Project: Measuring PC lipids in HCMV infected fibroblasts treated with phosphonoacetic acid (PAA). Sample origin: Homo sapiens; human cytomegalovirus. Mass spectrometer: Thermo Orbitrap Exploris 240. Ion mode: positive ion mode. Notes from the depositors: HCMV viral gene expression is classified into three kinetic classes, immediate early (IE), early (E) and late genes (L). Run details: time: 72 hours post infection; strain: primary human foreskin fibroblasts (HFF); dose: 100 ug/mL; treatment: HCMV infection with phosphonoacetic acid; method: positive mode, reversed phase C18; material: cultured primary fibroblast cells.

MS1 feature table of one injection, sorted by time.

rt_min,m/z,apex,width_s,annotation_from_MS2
7.02,911.5623,2.1e6,6,C47H85NaO13P+
7.04,209.2012,1.0e6,16,
7.05,906.6066,1.3e7,5,
7.05,882.6062,9.0e6,5,PI 36:1; C45H85O13P [M+NH4]+
7.05,605.5501,7.0e6,4,C39H73O4+
7.05,629.5497,5.5e6,5,
7.05,889.5795,4.4e6,5,
7.05,865.5802,3.9e6,4,C45H85O13P [M+H]+
7.05,536.5034,2.9e6,9,C34H65NO3 [M+H]+
7.05,518.4930,2.7e6,6,C34H64NO2+
7.05,762.6016,1.7e6,9,
7.05,1438.0829,1.6e6,8,
7.05,887.5609,1.4e6,6,C45H85O13P [M+Na]+
7.05,810.5265,1.1e6,18,
7.05,1450.0762,8.6e5,7,
7.07,757.5570,1.1e7,17,
7.07,717.5900,9.5e6,8,C40H81N2O6P [M+H]+
7.07,788.5434,6.3e6,8,PS 36:2; C42H78NO10P [M+H]+
7.07,762.5281,6.1e6,6,PS 34:1; C40H76NO10P [M+H]+
7.07,776.5912,5.0e6,8,
7.07,836.5443,3.4e6,8,PS 40:6; C46H78NO10P [M+H]+
7.07,1237.8139,3.1e6,5,C63H117N2O21+
7.07,1487.0871,1.2e6,6,
7.07,257.2668,1.1e6,16,
7.08,732.5533,9.5e8,8,
7.08,716.5223,6.2e7,6,C39H75NO8P+
7.08,754.5355,5.0e7,6,
7.08,764.5223,2.4e7,5,
7.08,1464.0996,1.4e7,7,
7.08,369.3516,8.4e6,7,C27H45+
7.08,770.5090,6.1e6,9,
7.08,738.5043,5.3e6,5,C39H74NNaO8P+
7.08,890.5091,3.6e6,10,
7.08,932.6216,2.5e6,7,PI 40:4; C49H87O13P [M+NH4]+
7.08,794.5693,2.4e6,8,C45H81NO8P+
7.08,813.5458,2.0e6,8,
7.08,778.5364,1.4e6,8,
7.08,1489.0979,1.4e6,6,
7.08,792.6108,1.2e6,9,
7.10,770.5695,5.7e6,8,
7.10,762.5030,3.4e6,4,
7.10,1449.0728,2.3e6,7,
7.10,1285.8121,1.8e6,4,
7.12,740.5221,4.6e7,4,PE 36:4; C41H74NO8P [M+H]+
7.12,806.5691,1.8e7,8,
7.12,720.5538,1.6e7,12,C39H79NO8P+
7.12,780.5513,1.4e7,14,C42H80NO8P [M+Na]+
7.12,1263.8298,1.2e7,5,C65H119N2O21+
7.12,722.5120,7.8e6,4,C41H73NO7P+
7.12,1490.1156,7.4e6,7,
7.12,838.5597,2.9e6,10,
7.12,837.5470,1.9e6,9,
7.12,1473.0727,1.2e6,4,
7.13,758.5691,3.0e8,13,C42H80NO8P [M+H]+
7.13,814.5591,5.7e6,8,
7.13,908.6219,4.2e6,7,PI 38:2; C47H87O13P [M+NH4]+
7.13,796.5251,2.3e6,13,
7.13,1498.0812,1.8e6,6,
7.13,776.5448,1.6e6,10,
7.13,1514.1150,1.4e6,9,
7.13,632.9204,1.4e6,4,
7.13,631.5647,1.3e6,8,
7.15,266.2842,4.0e6,4,C18H36N+
7.15,891.5954,1.1e6,5,C47H87O13P [M+H]+
7.16,1540.1309,1.7e6,8,
7.18,790.5351,4.3e6,6,
7.18,1516.1311,3.2e6,10,
7.18,804.5505,2.5e6,12,C44H80NO8P [M+Na]+
7.20,782.5693,5.9e7,11,C44H81NO8P+
7.20,802.6071,1.6e6,12,
7.20,916.5255,1.6e6,10,
7.23,766.5379,2.7e7,7,PE 38:5; C43H76NO8P [M+H]+
7.23,788.5188,3.2e6,7,
7.23,690.5433,2.8e6,12,C38H77NO7P+
7.24,832.5848,7.8e6,10,PC 40:7; C48H82NO8P [M+H]+
7.24,698.5122,1.3e6,6,
7.26,742.5380,6.2e6,11,C41H77NO8P+
7.26,674.5119,3.1e6,8,
7.26,803.5424,8.6e5,14,
7.28,830.5666,1.7e6,10,
7.29,746.5693,6.7e7,11,
7.29,812.5420,3.8e6,13,
7.31,808.5849,4.1e7,11,
7.31,731.6061,2.0e7,8,C41H84N2O6P+
7.31,790.5592,1.8e7,15,
7.31,753.5884,1.6e6,7,C41H83N2O6P [M+Na]+
7.31,834.5240,1.1e6,13,
7.32,692.5588,5.7e6,11,C38H78NO7P [M+H]+
7.32,502.2928,2.6e6,5,
7.32,840.5743,1.9e6,18,
7.32,793.5579,1.4e6,6,
7.32,778.5356,1.4e6,6,
7.32,692.5235,1.2e6,6,
7.32,831.5699,1.0e6,8,
7.32,684.2028,8.4e5,4,
7.36,748.5280,1.7e7,6,
7.36,770.5097,2.6e6,6,
7.37,841.5782,1.0e6,14,
7.39,560.5011,3.2e6,6,
7.40,724.5275,5.1e7,6,
7.40,520.5085,3.2e7,4,Cer 34:1;O2; C34H67NO3 [M+H-H2O]+
7.40,538.5191,3.1e7,4,
7.40,639.6396,7.6e6,4,
7.40,746.5100,6.3e6,6,C41H74NNaO7P+
7.40,625.6240,5.4e6,4,
7.40,700.5275,2.9e6,10,C39H74NO7P [M+H]+
7.40,611.6083,2.3e6,4,
7.40,597.5924,1.9e6,5,
7.40,1099.0175,1.8e6,4,
7.40,582.5568,1.7e6,5,
7.40,576.4752,1.4e6,4,
7.40,435.3217,1.2e6,19,
7.40,1448.0501,1.1e6,4,
7.40,583.5597,1.1e6,4,
7.40,950.7783,8.8e5,4,
7.40,740.5550,8.3e5,11,
7.42,716.5588,6.6e6,10,C40H78NO7P [M+H]+
7.42,794.6266,5.6e6,8,
7.42,707.4907,1.8e6,5,
7.42,1132.7720,1.2e6,4,
7.42,1508.0964,9.0e5,7,
7.43,734.5693,9.2e7,8,
7.43,764.5738,8.5e7,6,
7.43,784.5848,7.8e7,15,
7.43,718.5380,6.4e7,6,
7.43,750.5589,6.1e7,5,
7.43,663.4534,4.8e7,5,
7.43,772.5848,4.1e7,10,C43H82NO8P [M+H]+
7.43,722.5274,1.6e7,6,
7.43,680.4800,1.6e7,5,
7.43,736.5427,1.5e7,5,
7.43,834.6003,7.4e6,11,
7.43,774.5434,7.1e6,7,
7.43,740.5199,5.4e6,5,C39H76NNaO8P+
7.43,796.5850,4.6e6,12,C45H83NO8P+
7.43,1442.0582,2.5e6,4,
7.43,757.6213,1.9e6,7,
7.43,1436.0675,1.7e6,4,
7.43,816.5747,1.6e6,20,
7.43,577.5181,1.5e6,6,
7.43,778.5538,1.2e6,4,
7.43,1070.7576,1.1e6,4,
7.43,819.6592,9.8e5,4,
7.45,718.5741,3.0e7,10,PC O-32:1; C40H80NO7P [M+H]+
7.45,778.5900,1.9e6,5,
7.45,701.5307,1.3e6,9,
7.45,704.5571,1.0e6,6,
7.47,1478.1103,3.7e6,4,
7.47,1484.1051,2.1e6,5,
7.47,1500.0924,1.7e6,4,
7.48,767.5798,4.5e6,7,
7.48,1494.1479,3.0e6,6,
7.48,772.5253,2.6e6,6,
7.48,1532.1604,2.1e6,12,
7.48,1518.1483,2.0e6,7,
7.48,733.6203,1.8e6,9,
7.48,918.5425,1.2e6,8,
7.48,712.5275,1.1e6,6,
7.48,1569.1654,1.1e6,14,
7.48,1535.1192,8.4e5,6,
7.50,750.5418,3.6e7,5,C43H77NO7P+
7.50,782.5671,2.7e7,10,C42H82NNaO8P+
7.50,744.5894,1.1e7,14,
7.50,565.5664,8.8e6,6,C36H73N2O2+
7.50,666.6866,6.1e6,7,
7.50,1510.1213,5.3e6,7,
7.50,1544.1611,4.7e6,7,
7.50,652.6713,4.5e6,6,
7.50,798.5410,4.4e6,10,
7.50,1265.8452,3.8e6,5,
7.50,771.5755,2.4e6,5,
7.50,742.5738,2.2e6,15,
7.50,820.6413,2.2e6,8,
7.50,822.6008,2.0e6,9,
7.50,1542.1451,1.8e6,10,
7.50,746.5970,1.7e6,11,
7.50,624.6403,1.5e6,7,
7.50,783.6367,1.4e6,9,
7.50,1359.8473,1.4e6,5,
7.50,688.5272,1.0e6,5,
7.51,760.5847,1.3e9,9,
7.51,1520.1624,3.8e7,7,
7.51,1337.8670,2.6e6,4,
7.51,804.6220,2.4e6,11,
7.51,1526.1139,2.1e6,10,
7.51,726.5027,2.0e6,5,
7.51,861.7057,1.3e6,9,
7.51,712.4863,1.3e6,9,
7.51,638.6559,1.2e6,8,
7.53,1504.1296,1.0e7,5,
7.53,1570.1761,2.7e6,10,
7.53,625.3809,1.5e6,9,
7.53,603.5347,1.3e6,6,
7.53,1492.1320,1.3e6,7,
7.53,847.6904,9.8e5,7,
7.55,744.5538,1.0e8,6,
7.55,768.5890,1.1e7,11,
7.55,748.5853,8.1e6,11,PC 33:0; C41H82NO8P [M+H]+
7.55,766.5354,5.5e6,7,
7.55,792.5894,5.0e6,11,
